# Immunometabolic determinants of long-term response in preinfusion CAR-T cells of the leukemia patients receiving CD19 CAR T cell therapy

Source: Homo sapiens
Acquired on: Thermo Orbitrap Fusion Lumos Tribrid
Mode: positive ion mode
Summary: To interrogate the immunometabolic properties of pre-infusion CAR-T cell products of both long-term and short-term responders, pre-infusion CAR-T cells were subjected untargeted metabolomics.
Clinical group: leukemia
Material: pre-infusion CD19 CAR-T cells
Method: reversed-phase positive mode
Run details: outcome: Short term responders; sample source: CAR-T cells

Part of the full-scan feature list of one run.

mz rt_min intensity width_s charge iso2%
114.971 0.04 1.1e6 3 - -
193.930 0.04 4.7e5 3 - -
162.998 0.04 2.8e5 3 - -
132.004 0.04 2.5e5 3 - -
304.892 0.04 2.5e5 2 - -
122.019 0.04 1.9e5 16 - -
303.884 0.04 1.7e5 2 - -
185.949 0.04 1.7e5 2 - -
158.003 0.05 7.7e5 4 - -
163.940 0.05 5.5e5 4 - -
131.930 0.05 4.6e5 4 - -
236.939 0.05 3.7e5 3 - -
136.953 0.05 3.0e5 6 - -
172.956 0.05 2.9e5 3 - -
107.950 0.05 2.9e5 3 - -
149.940 0.05 2.4e5 4 - -
269.978 0.05 2.0e5 51 - -
137.987 0.05 1.9e5 7 - -
167.977 0.05 1.9e5 6 - -
150.014 0.05 1.8e5 4 - -
139.982 0.06 1.1e6 6 - -
116.966 0.06 3.5e5 6 - -
178.283 0.06 2.0e5 8 - -
120.024 0.06 2.0e5 18 - -
118.943 0.07 8.9e5 5 - -
135.945 0.07 7.1e5 4 - -
130.008 0.07 3.0e5 7 - -
124.052 0.08 8.1e5 4 - -
113.034 0.08 7.5e5 4 - -
177.040 0.09 1.2e6 14 - -
123.117 0.09 7.6e5 3 - -
135.044 0.10 1.2e6 22 - -
115.075 0.10 1.1e6 12 - -
127.087 0.10 9.7e5 4 - -
131.052 0.10 8.8e5 4 - -
150.045 0.10 6.3e5 26 - -
131.081 0.10 5.0e5 43 - -
147.113 0.10 4.0e5 29 - -
178.039 0.10 1.7e5 13 - -
163.133 0.10 1.7e5 46 - -
123.055 0.11 1.2e6 5 - -
114.055 0.11 9.4e5 5 - -
135.117 0.11 7.9e5 9 - -
168.055 0.11 4.2e5 25 - -
114.030 0.11 1.7e5 31 - -
136.971 0.12 2.8e5 12 - -
171.014 0.12 2.1e5 50 - -
153.091 0.14 9.3e5 47 1 -
151.042 0.14 4.0e5 24 - -
114.055 0.15 9.5e5 4 - -
115.086 0.15 6.3e5 8 - -
116.053 0.15 5.1e5 41 - -
138.969 0.16 2.2e5 13 - -
163.075 0.16 2.0e5 49 - -
127.075 0.17 9.9e5 9 - -
202.089 0.17 1.9e5 14 - -
213.185 0.19 2.5e5 49 - -
129.066 0.20 8.8e5 12 - -
165.091 0.20 5.0e5 48 - -
113.023 0.20 4.7e5 52 - -
178.285 0.20 3.9e5 4 - -
160.060 0.20 3.2e5 48 - -
169.052 0.20 2.7e5 20 - -
151.050 0.20 2.6e5 42 - -
199.097 0.20 1.9e5 42 - -
172.141 0.20 1.8e5 17 - -
139.112 0.21 1.2e6 17 - -
114.055 0.21 1.1e6 4 - -
167.107 0.21 1.0e6 48 1 -
130.050 0.21 1.0e6 23 - -
197.154 0.21 9.9e5 48 1 -
141.091 0.21 9.8e5 44 - -
113.060 0.21 9.0e5 10 - -
135.117 0.21 7.6e5 39 - -
113.071 0.21 7.1e5 14 - -
155.070 0.21 6.0e5 50 - -
157.086 0.21 6.0e5 46 - -
171.101 0.21 4.7e5 45 - -
128.071 0.21 4.6e5 52 - -
183.102 0.21 4.5e5 49 - -
129.055 0.21 4.4e5 50 - -
185.117 0.21 3.6e5 48 - -
137.079 0.21 3.4e5 42 - -
161.132 0.21 3.2e5 29 - -
138.066 0.21 2.7e5 16 - -
136.076 0.21 2.5e5 47 - -
241.216 0.21 2.1e5 47 - -
150.055 0.21 1.7e5 26 - -
115.057 0.22 3.4e5 35 - -
149.035 0.22 1.7e5 37 - -
127.039 0.23 9.1e5 53 1 -
123.117 0.23 7.3e5 11 1 -
139.050 0.23 6.8e5 50 - -
169.086 0.23 5.9e5 49 - -
112.076 0.23 2.1e5 48 - -
157.134 0.23 2.0e5 46 - -
185.081 0.23 1.9e5 48 - -
141.066 0.24 1.4e6 53 1 -
131.052 0.24 1.1e6 12 - -
124.039 0.24 9.3e5 17 - -
115.086 0.24 8.4e5 6 - -
129.102 0.24 7.9e5 50 - -
111.055 0.24 7.2e5 49 - -
143.070 0.24 5.8e5 44 - -
127.050 0.24 5.8e5 51 - -
213.149 0.24 4.4e5 44 - -
137.071 0.24 3.2e5 29 - -
129.073 0.24 3.0e5 29 - -
122.060 0.24 2.9e5 47 - -
331.002 0.24 2.6e5 36 - -
159.084 0.24 2.1e5 43 - -
135.055 0.24 1.8e5 38 - -
157.104 0.24 1.8e5 38 - -
181.122 0.25 5.3e5 43 - -
164.057 0.25 4.4e5 45 - -
268.104 0.25 3.0e5 50 - -
143.089 0.25 2.2e5 26 - -
239.183 0.25 2.1e5 37 - -
195.138 0.26 9.1e5 50 1 -
144.066 0.26 5.2e5 52 - -
138.055 0.26 4.0e5 50 - -
169.061 0.26 3.5e5 49 - -
167.090 0.26 2.9e5 35 - -
197.117 0.26 2.9e5 46 - -
610.184 0.26 2.5e5 34 - -
175.108 0.26 2.0e5 37 - -
137.132 0.27 1.3e6 12 - -
113.034 0.27 9.5e5 12 - -
145.061 0.27 3.1e5 50 - -
209.154 0.27 2.2e5 32 - -
127.075 0.28 9.2e5 5 - -
129.091 0.28 9.0e5 10 - -
155.082 0.28 8.0e5 51 - -
126.055 0.28 7.5e5 52 - -
165.066 0.28 2.9e5 46 - -
145.068 0.30 1.1e6 49 - -
114.055 0.30 1.0e6 6 - -
129.066 0.30 9.7e5 11 - -
185.154 0.30 9.2e5 48 - -
113.060 0.30 7.6e5 5 - -
185.092 0.30 7.3e5 50 - -
116.071 0.30 4.5e5 50 - -
211.133 0.30 3.7e5 49 - -
158.081 0.30 2.8e5 48 - -
167.081 0.30 2.4e5 46 - -
118.050 0.30 2.2e5 44 - -
136.022 0.30 1.9e5 50 - -
171.076 0.31 9.0e5 51 - -
170.081 0.31 5.9e5 50 - -
125.036 0.31 5.8e5 14 - -
145.097 0.31 5.5e5 50 - -
153.066 0.31 4.3e5 49 - -
112.039 0.31 3.9e5 53 - -
199.133 0.31 2.6e5 29 - -
113.060 0.32 7.5e5 8 - -
108.044 0.32 2.4e5 50 - -
163.112 0.32 2.1e5 49 - -
156.066 0.33 3.4e5 50 - -
174.076 0.33 2.3e5 48 - -
171.149 0.34 2.6e5 50 - -
244.246 0.34 1.9e5 44 - -
138.066 0.35 2.1e5 5 - -
144.085 0.35 2.0e5 43 - -
123.117 0.36 6.8e5 4 - -
183.077 0.36 2.8e5 49 - -
537.166 0.36 2.1e5 48 - -
127.075 0.37 8.3e5 5 1 -
462.147 0.37 3.7e5 50 1 -
131.052 0.38 8.8e5 5 - -
268.978 0.38 8.1e5 54 - -
138.066 0.38 2.8e5 12 - -
201.087 0.38 2.7e5 48 - -
177.127 0.38 2.4e5 42 - -
448.118 0.38 2.2e5 11 - -
255.178 0.39 4.9e5 48 - -
235.169 0.39 3.5e5 52 - -
227.201 0.39 2.2e5 46 - -
127.087 0.40 1.4e6 13 - -
114.055 0.41 1.0e6 6 - -
120.056 0.41 2.0e5 39 - -
389.112 0.42 9.9e5 37 - -
187.108 0.42 5.5e5 50 - -
536.165 0.42 4.7e5 42 - -
110.060 0.42 3.2e5 47 - -
171.113 0.42 2.9e5 43 - -
141.102 0.42 2.3e5 46 - -
391.109 0.42 2.0e5 23 - -
173.081 0.42 1.7e5 46 - -
202.088 0.43 1.7e5 18 - -
130.050 0.44 9.4e5 3 - -
129.091 0.44 8.3e5 11 - -
132.065 0.44 7.6e5 48 - -
172.060 0.44 2.0e5 49 - -
115.087 0.45 8.3e5 12 - -
145.050 0.45 5.2e5 50 - -
242.202 0.45 3.8e5 44 - -
139.087 0.45 1.8e5 48 - -
173.092 0.46 5.8e5 51 - -
201.123 0.46 3.8e5 47 - -
195.123 0.46 2.1e5 40 - -
